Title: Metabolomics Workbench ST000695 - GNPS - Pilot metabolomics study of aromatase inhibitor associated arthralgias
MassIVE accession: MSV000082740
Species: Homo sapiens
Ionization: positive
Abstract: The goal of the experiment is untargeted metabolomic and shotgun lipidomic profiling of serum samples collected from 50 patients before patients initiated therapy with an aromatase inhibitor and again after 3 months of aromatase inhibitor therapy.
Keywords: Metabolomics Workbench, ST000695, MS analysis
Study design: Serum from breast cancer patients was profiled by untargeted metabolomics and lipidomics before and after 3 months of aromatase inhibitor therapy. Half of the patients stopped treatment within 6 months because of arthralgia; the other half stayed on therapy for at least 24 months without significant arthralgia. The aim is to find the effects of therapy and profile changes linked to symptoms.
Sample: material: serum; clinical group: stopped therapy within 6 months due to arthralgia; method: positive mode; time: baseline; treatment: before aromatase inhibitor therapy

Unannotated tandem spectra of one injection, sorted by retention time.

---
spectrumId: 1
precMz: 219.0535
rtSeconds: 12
MZ: [177.033, 177.000, 159.023, 158.987, 116.980, 98.970, 71.949, 54.984]
abundance: [4, 8, 16, 26, 9, 100, 2, 4]

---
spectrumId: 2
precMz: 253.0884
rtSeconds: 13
MZ: [253.090, 236.173, 195.036, 152.989, 134.978, 116.968, 114.952, 88.938, 59.063]
abundance: [12, 2, 100, 4, 4, 56, 2, 3, 38]

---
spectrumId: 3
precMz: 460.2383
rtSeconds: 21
MZ: [443.186, 397.184, 279.130, 235.102, 207.107, 191.077, 175.086, 147.056, 133.078, 131.061, 103.033, 89.054, 87.037]
abundance: [100, 59, 4, 16, 7, 11, 7, 11, 6, 4, 43, 2, 5]

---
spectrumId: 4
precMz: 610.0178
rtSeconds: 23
MZ: [511.929, 502.701, 500.686, 469.769, 452.815, 445.724, 424.917, 418.873, 398.910, 347.971, 326.983, 322.722, 306.723, 300.951, 295.877, 294.870, 293.882, 292.876, 278.890, 276.898, 272.827, 270.825, 268.829, 266.034, 244.779, 218.940, 136.947, 136.937, 116.891, 114.898, 114.892, 112.895]
abundance: [51, 14, 22, 7, 27, 20, 13, 26, 19, 24, 12, 12, 6, 17, 22, 52, 17, 100, 11, 16, 26, 45, 21, 21, 5, 28, 4, 25, 16, 26, 62, 79]

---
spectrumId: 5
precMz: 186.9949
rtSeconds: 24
MZ: [186.994, 112.896, 104.993]
abundance: [23, 19, 100]

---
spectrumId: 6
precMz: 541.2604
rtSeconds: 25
MZ: [541.262, 458.881, 442.906, 440.922, 440.905, 382.950, 377.003, 376.972, 376.939, 376.879, 366.941, 361.000, 360.947, 360.922, 360.904, 318.917, 316.920, 302.949, 300.945, 294.930, 294.874, 293.872, 292.877, 284.975, 278.897, 276.904, 262.927, 260.926, 234.920, 218.946, 212.868, 202.972, 138.938, 136.941, 114.893, 112.897]
abundance: [100, 13, 11, 1, 2, 1, 1, 1, 5, 6, 1, 1, 2, 1, 2, 1, 2, 2, 6, 3, 21, 1, 4, 1, 21, 5, 2, 1, 1, 6, 1, 2, 2, 6, 17, 5]

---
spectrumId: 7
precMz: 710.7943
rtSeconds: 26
MZ: [710.802, 677.723, 661.385, 612.878, 612.849, 612.826, 610.862, 610.835, 554.860, 546.960, 546.795, 530.984, 530.805, 514.893, 514.864, 512.877, 464.943, 448.974, 448.810, 416.896, 416.886, 414.907, 334.897, 332.897, 318.914, 316.917, 300.944, 294.869, 292.875, 284.973, 268.829, 236.916, 234.919, 218.939, 136.939, 112.896]
abundance: [100, 11, 14, 15, 73, 44, 16, 13, 20, 69, 20, 24, 27, 17, 49, 26, 35, 20, 23, 22, 21, 21, 37, 37, 27, 56, 48, 11, 39, 12, 16, 11, 33, 20, 36, 12]

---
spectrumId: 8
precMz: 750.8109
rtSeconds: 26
MZ: [750.813, 718.820, 668.806, 652.837, 610.870, 594.880, 586.807, 586.774, 578.911, 578.887, 570.832, 554.857, 512.870, 504.810, 496.893, 496.880, 488.836, 488.816, 480.925, 472.856, 456.876, 414.897, 398.929, 390.857, 374.890, 374.869, 316.920, 308.850, 300.949, 292.875, 291.960, 276.904, 234.919, 218.944, 136.941, 112.896]
abundance: [100, 2, 3, 40, 2, 5, 9, 3, 6, 2, 59, 33, 3, 2, 3, 5, 5, 6, 2, 43, 12, 5, 5, 8, 3, 3, 25, 7, 7, 72, 3, 5, 7, 11, 7, 8]

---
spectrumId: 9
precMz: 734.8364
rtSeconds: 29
MZ: [734.843, 636.854, 554.860, 538.833, 472.862, 456.885, 425.136, 292.873, 136.936, 117.096, 112.894]
abundance: [99, 49, 100, 45, 71, 8, 8, 88, 9, 17, 12]

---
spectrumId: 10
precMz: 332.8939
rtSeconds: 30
MZ: [332.896, 272.944, 234.917, 136.940]
abundance: [23, 4, 91, 100]

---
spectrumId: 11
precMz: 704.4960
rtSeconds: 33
MZ: [456.174, 454.178, 453.166, 437.194, 426.143, 426.120, 425.153, 425.131, 410.170, 327.199, 317.252, 316.248, 290.208, 290.179, 290.150, 289.150, 235.153, 203.167, 189.148, 145.119, 131.106, 89.062]
abundance: [21, 100, 89, 17, 37, 8, 8, 25, 5, 7, 4, 15, 4, 7, 8, 10, 4, 5, 12, 3, 4, 5]

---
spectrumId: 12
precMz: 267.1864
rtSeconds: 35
MZ: [267.188, 250.074, 236.146, 222.129, 221.116, 220.113, 208.112, 196.110, 195.099, 194.093, 193.088, 192.076, 180.079, 121.066, 98.987, 72.083, 57.059]
abundance: [100, 3, 15, 2, 1, 2, 28, 3, 2, 3, 20, 1, 3, 4, 2, 48, 2]

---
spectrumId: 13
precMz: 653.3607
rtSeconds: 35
MZ: [644.950, 455.186, 454.172, 453.170, 453.152, 437.192, 433.240, 425.137, 416.212, 415.207, 409.168, 267.187, 238.085, 237.083, 203.167, 189.152, 177.104, 133.088, 119.088, 72.081]
abundance: [13, 5, 2, 24, 4, 32, 3, 4, 6, 3, 3, 100, 2, 4, 4, 3, 3, 5, 3, 3]

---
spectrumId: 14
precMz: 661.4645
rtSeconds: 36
MZ: [661.464, 652.942, 652.886, 644.449, 510.375, 460.284, 459.275, 455.172, 454.166, 453.204, 453.169, 451.719, 439.190, 437.189, 433.248, 432.231, 425.150, 425.124, 416.213, 409.170, 337.238, 247.180, 204.173, 203.161, 189.149, 177.115, 147.103, 145.120, 133.086, 119.083, 103.076, 101.095, 89.070, 59.055, 59.051]
abundance: [100, 5, 2, 2, 1, 2, 1, 7, 4, 1, 29, 1, 1, 9, 4, 2, 3, 2, 5, 1, 3, 1, 1, 1, 2, 1, 3, 2, 3, 1, 1, 1, 1, 1, 1]

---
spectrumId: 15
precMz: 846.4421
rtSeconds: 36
MZ: [846.441, 432.238, 415.211, 397.201, 281.139, 135.081, 119.086]
abundance: [15, 41, 100, 2, 8, 4, 12]

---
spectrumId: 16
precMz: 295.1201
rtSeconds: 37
MZ: [295.120, 277.214, 237.082, 201.044, 195.046, 158.055, 144.089, 133.064, 127.040, 116.967, 107.089, 105.071, 91.057]
abundance: [59, 86, 23, 12, 23, 10, 10, 100, 6, 18, 6, 6, 10]

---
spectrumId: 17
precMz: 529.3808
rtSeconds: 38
MZ: [529.382, 520.880, 512.357, 469.174, 455.154, 454.172, 453.171, 453.157, 415.211, 327.206, 159.139, 133.084, 120.084, 101.099, 89.060, 87.082, 59.053]
abundance: [100, 36, 10, 10, 12, 7, 7, 5, 14, 2, 1, 8, 4, 5, 1, 1, 5]

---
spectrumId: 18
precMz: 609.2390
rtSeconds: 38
MZ: [609.240, 195.036, 116.969]
abundance: [37, 100, 8]

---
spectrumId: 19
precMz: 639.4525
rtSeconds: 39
MZ: [639.452, 630.937, 453.168, 437.173, 415.214, 281.133, 247.188, 225.224, 225.195, 203.169, 195.041, 189.150, 189.142, 177.115, 159.143, 159.134, 145.119, 133.084, 131.115, 120.090, 100.111, 89.062, 59.054, 55.057]
abundance: [100, 19, 15, 2, 2, 1, 3, 3, 42, 2, 3, 2, 2, 2, 1, 3, 2, 2, 2, 1, 1, 4, 1, 1]

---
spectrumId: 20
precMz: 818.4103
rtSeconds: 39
MZ: [818.414, 432.238, 415.212, 404.207, 387.181, 281.139, 267.124, 135.080, 119.085]
abundance: [19, 54, 100, 10, 19, 5, 2, 3, 9]

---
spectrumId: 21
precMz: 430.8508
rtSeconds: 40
MZ: [415.214, 413.189, 396.183, 297.135, 279.127, 279.114, 263.126, 237.088, 227.171, 222.895, 222.790, 195.039, 135.080, 133.064, 129.059, 120.086, 119.086, 116.970, 107.091, 91.060]
abundance: [76, 64, 10, 42, 6, 6, 8, 3, 8, 8, 8, 5, 39, 50, 8, 8, 100, 6, 18, 3]

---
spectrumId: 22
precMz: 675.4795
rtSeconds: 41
MZ: [675.478, 673.229, 666.968, 658.474, 646.443, 460.276, 459.279, 455.171, 453.171, 439.208, 438.188, 437.193, 433.245, 432.243, 416.217, 415.212, 293.201, 271.696, 261.205, 261.138, 261.106, 261.070, 233.174, 221.134, 205.143, 203.164, 191.126, 189.149, 177.112, 175.134, 159.137, 145.122, 133.085, 101.097, 89.061, 59.051]
abundance: [100, 1, 5, 3, 1, 1, 1, 1, 8, 1, 1, 13, 3, 1, 2, 2, 1, 1, 1, 1, 1, 1, 1, 1, 1, 1, 1, 1, 1, 1, 1, 1, 2, 1, 1, 1]

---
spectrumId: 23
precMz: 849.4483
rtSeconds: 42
MZ: [849.452, 435.246, 434.243, 433.240, 432.238, 418.219, 417.218, 416.215, 415.210, 283.144, 282.142, 281.139, 136.084, 135.081, 120.089, 119.085]
abundance: [60, 27, 54, 55, 24, 50, 100, 100, 55, 4, 6, 6, 2, 4, 9, 18]

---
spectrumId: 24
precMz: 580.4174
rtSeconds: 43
MZ: [580.416, 578.480, 571.905, 563.217, 483.317, 415.208, 351.238, 336.746, 335.254, 263.189, 249.174, 247.184, 235.159, 205.143, 203.159, 195.035, 191.127, 189.147, 177.112, 175.131, 166.121, 161.119, 159.135, 148.110, 147.101, 145.132, 145.124, 135.080, 133.089, 129.088, 119.085, 115.110, 101.099, 101.067, 89.062, 57.072]
abundance: [100, 3, 25, 2, 2, 4, 1, 1, 2, 1, 1, 1, 2, 2, 2, 1, 3, 2, 3, 1, 4, 1, 1, 3, 2, 2, 2, 1, 3, 1, 1, 2, 2, 1, 2, 2]

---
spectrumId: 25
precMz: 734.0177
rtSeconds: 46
MZ: [734.018, 87.088]
abundance: [100, 1]

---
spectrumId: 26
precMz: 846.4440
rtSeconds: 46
MZ: [846.443, 432.238, 415.210, 281.138, 135.080, 119.086]
abundance: [11, 34, 100, 7, 3, 10]

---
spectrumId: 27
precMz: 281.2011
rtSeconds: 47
MZ: [281.204, 236.144, 208.112, 193.088, 192.078, 135.081, 133.065, 107.086, 86.098, 58.068]
abundance: [100, 4, 16, 11, 1, 5, 4, 2, 43, 15]

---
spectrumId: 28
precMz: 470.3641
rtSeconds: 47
MZ: [470.369, 468.862, 461.840, 453.345, 453.306, 435.354, 417.335, 417.316, 381.312, 327.221, 319.242, 263.195, 261.205, 237.170, 219.153, 217.178, 203.163, 175.128, 173.154, 159.137, 147.100, 145.124, 131.107, 117.094, 115.112, 103.073, 101.096, 101.062, 89.061, 87.082, 59.051, 57.073]
abundance: [100, 2, 3, 45, 1, 5, 1, 1, 3, 1, 2, 2, 1, 1, 2, 9, 5, 2, 4, 14, 1, 3, 3, 2, 2, 4, 4, 1, 4, 1, 5, 1]

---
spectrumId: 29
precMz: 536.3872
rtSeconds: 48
MZ: [536.391, 527.876, 519.225, 519.195, 475.148, 463.151, 454.171, 451.160, 438.192, 281.052, 279.232, 203.160, 191.133, 159.136, 133.088, 101.094, 89.064, 87.089, 73.064, 57.071]
abundance: [100, 21, 17, 5, 3, 5, 89, 6, 12, 4, 5, 2, 4, 3, 2, 4, 8, 6, 2, 3]

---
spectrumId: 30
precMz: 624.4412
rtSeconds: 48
MZ: [624.441, 622.428, 615.930, 456.314, 438.198, 437.187, 432.233, 415.212, 407.295, 393.298, 351.749, 337.228, 307.734, 307.224, 233.172, 217.191, 210.184, 203.166, 196.042, 195.038, 191.129, 177.113, 175.098, 159.140, 147.104, 145.122, 133.086, 131.102, 131.067, 119.089, 115.111, 101.101, 89.060, 87.081, 87.043, 59.058]
abundance: [100, 1, 17, 1, 1, 1, 1, 2, 1, 1, 1, 2, 1, 1, 1, 1, 1, 2, 1, 2, 3, 4, 2, 2, 1, 2, 4, 1, 1, 2, 1, 1, 2, 1, 1, 1]

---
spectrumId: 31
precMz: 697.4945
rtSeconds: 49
MZ: [697.492, 688.973, 437.189, 432.239, 283.208, 283.185, 282.205, 281.201, 145.124, 89.061]
abundance: [100, 4, 7, 2, 26, 1, 57, 51, 3, 1]

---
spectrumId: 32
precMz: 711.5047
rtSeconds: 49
MZ: [711.505, 453.201, 453.183, 453.161, 437.214, 437.183, 415.207, 297.137, 282.204, 279.085, 191.123, 145.121, 101.098, 89.060]
abundance: [100, 5, 10, 31, 3, 5, 7, 11, 4, 3, 2, 1, 2, 2]

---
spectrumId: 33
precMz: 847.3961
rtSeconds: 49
MZ: [433.242, 432.239, 416.216, 415.212, 282.142, 281.139, 135.080, 120.090, 119.086]
abundance: [27, 27, 96, 100, 3, 8, 4, 3, 13]

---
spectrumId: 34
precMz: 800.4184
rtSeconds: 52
MZ: [800.412, 432.236, 415.212, 397.198, 386.209, 369.183, 313.121, 281.138, 135.080, 119.087]
abundance: [19, 25, 100, 2, 31, 62, 14, 6, 2, 11]

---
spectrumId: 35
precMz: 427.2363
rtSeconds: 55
MZ: [427.236, 418.811, 410.327, 410.310, 409.315, 391.350, 133.086, 117.093, 73.029, 59.063]
abundance: [100, 3, 2, 5, 4, 1, 3, 2, 2, 43]

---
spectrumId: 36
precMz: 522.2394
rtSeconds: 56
MZ: [522.236, 505.214, 449.148, 393.085, 337.024, 260.992]
abundance: [14, 6, 100, 35, 11, 4]

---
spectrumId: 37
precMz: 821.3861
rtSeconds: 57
MZ: [821.378, 818.969, 813.057, 804.576, 453.169, 438.205, 437.195, 423.160, 407.181, 407.136, 407.117, 363.268, 203.162, 175.138, 159.136, 147.100, 145.124, 115.110, 103.078]
abundance: [22, 7, 4, 12, 44, 3, 100, 7, 76, 4, 3, 5, 6, 3, 9, 4, 4, 3, 3]

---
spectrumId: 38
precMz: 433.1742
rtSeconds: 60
MZ: [416.217, 415.222, 282.143, 281.137, 136.085, 135.080, 134.069, 133.065, 120.088, 119.086, 107.089]
abundance: [100, 4, 18, 10, 9, 18, 7, 13, 23, 41, 3]

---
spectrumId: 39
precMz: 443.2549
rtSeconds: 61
MZ: [443.258, 426.315, 408.317, 398.203, 397.191, 389.353, 323.224, 264.134, 263.148, 263.126, 248.142, 200.118, 160.120, 147.118, 136.084, 135.075, 133.064, 120.088, 119.085, 59.063]
abundance: [100, 1, 1, 15, 2, 3, 2, 8, 3, 5, 1, 1, 1, 3, 2, 1, 1, 4, 11, 32]

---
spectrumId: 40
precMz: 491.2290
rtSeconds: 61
MZ: [491.230, 474.287, 455.349, 388.199, 195.032, 59.062]
abundance: [100, 9, 2, 6, 4, 21]
